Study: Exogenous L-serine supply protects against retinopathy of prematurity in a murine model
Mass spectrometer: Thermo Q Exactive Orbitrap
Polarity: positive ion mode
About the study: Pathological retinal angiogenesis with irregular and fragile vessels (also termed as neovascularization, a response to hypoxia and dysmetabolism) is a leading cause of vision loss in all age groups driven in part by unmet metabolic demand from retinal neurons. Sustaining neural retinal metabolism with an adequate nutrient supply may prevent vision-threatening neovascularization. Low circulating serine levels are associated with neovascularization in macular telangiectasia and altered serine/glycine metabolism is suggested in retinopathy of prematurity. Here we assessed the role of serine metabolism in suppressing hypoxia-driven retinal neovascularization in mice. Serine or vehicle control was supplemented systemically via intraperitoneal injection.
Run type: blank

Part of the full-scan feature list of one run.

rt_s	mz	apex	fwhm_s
1330	266.053	7.9e3	51
1332	430.793	1.1e4	16
1332	217.106	8.4e3	5
1332	722.668	7.3e3	26
1332	518.811	7.1e3	28
1333	428.795	4.4e4	37
1333	494.767	3.4e4	30
1333	390.800	1.3e4	43
1333	550.734	1.3e4	19
1333	221.897	6.6e3	25
1333	81.070	6.4e3	15
1333	656.696	6.3e3	25
1334	434.829	1.4e4	29
1334	406.774	1.0e4	45
1336	145.014	2.4e4	25
1336	512.739	8.3e3	25
1336	293.115	7.0e3	23
1336	200.073	6.4e3	10
1337	632.678	1.0e4	22
1337	566.707	7.5e3	43
1337	528.713	6.7e3	17
1337	252.125	6.1e3	18
1337	262.050	6.0e3	22
1338	510.741	2.5e4	29
1338	460.743	1.5e4	32
1338	146.947	1.2e4	176
1338	488.759	1.0e4	23
1338	542.688	8.3e3	36
1338	151.122	7.3e3	141
1338	184.180	6.9e3	127
1340	338.805	4.1e4	48
1340	404.776	3.8e4	45
1340	444.769	3.1e4	29
1340	526.714	1.7e4	36
1340	382.795	1.3e4	33
1340	504.733	6.8e3	14
1340	449.772	6.3e3	15
1340	153.090	6.0e3	32
1341	135.101	6.7e3	145
1341	207.158	6.6e3	15
1341	69.034	6.2e3	30
1343	86.909	2.3e4	30
1344	354.779	1.2e4	45
1344	434.952	8.7e3	25
1344	97.065	7.5e3	123
1344	462.741	6.1e3	24
1344	251.176	6.0e3	48
1345	169.094	3.9e4	19
1345	129.102	3.4e4	26
1345	207.050	2.7e4	26
1345	247.021	6.1e3	32
1347	185.068	2.5e4	19
1347	223.024	1.5e4	22
1347	450.926	7.6e3	18
1347	314.786	7.3e3	40
1348	175.160	2.1e4	6
1348	368.980	1.1e4	22
1348	328.988	1.1e4	25
1348	115.087	1.1e4	53
1350	191.102	2.8e4	22
1350	191.076	2.6e4	26
1350	231.068	1.1e4	26
1350	112.076	7.8e3	36
1351	137.103	4.4e4	19
1351	90.095	3.8e4	22
1351	247.042	2.1e4	25
1351	145.014	2.0e4	19
1351	313.014	1.5e4	23
1351	263.016	1.2e4	32
1351	384.954	7.6e3	25
1351	353.006	7.2e3	32
1355	420.750	1.7e4	51
1356	140.917	8.3e3	58
1356	122.008	7.5e3	90
1356	93.041	6.7e3	19
1358	112.087	1.5e4	25
1358	131.129	6.7e3	27
1359	114.103	1.4e4	27
1359	235.056	1.0e4	22
1359	132.076	8.8e3	60
1359	97.040	8.7e3	425
1359	219.082	7.7e3	21
1359	422.748	7.5e3	40
1359	359.238	7.1e3	22
1359	196.047	6.8e3	23
1359	462.150	5.9e3	53
1360	184.130	3.4e4	25
1360	144.950	2.6e4	130
1360	300.810	1.6e4	44
1360	157.108	1.5e4	23
1360	84.674	8.0e3	23
1360	229.143	7.3e3	40
1362	167.103	3.1e4	26
1362	197.100	3.1e4	25
1362	223.082	3.0e4	21
1362	219.108	2.0e4	22
1362	145.108	9.6e3	14
1362	163.075	9.2e3	57
1362	98.060	7.9e3	44
1363	192.159	5.9e3	51
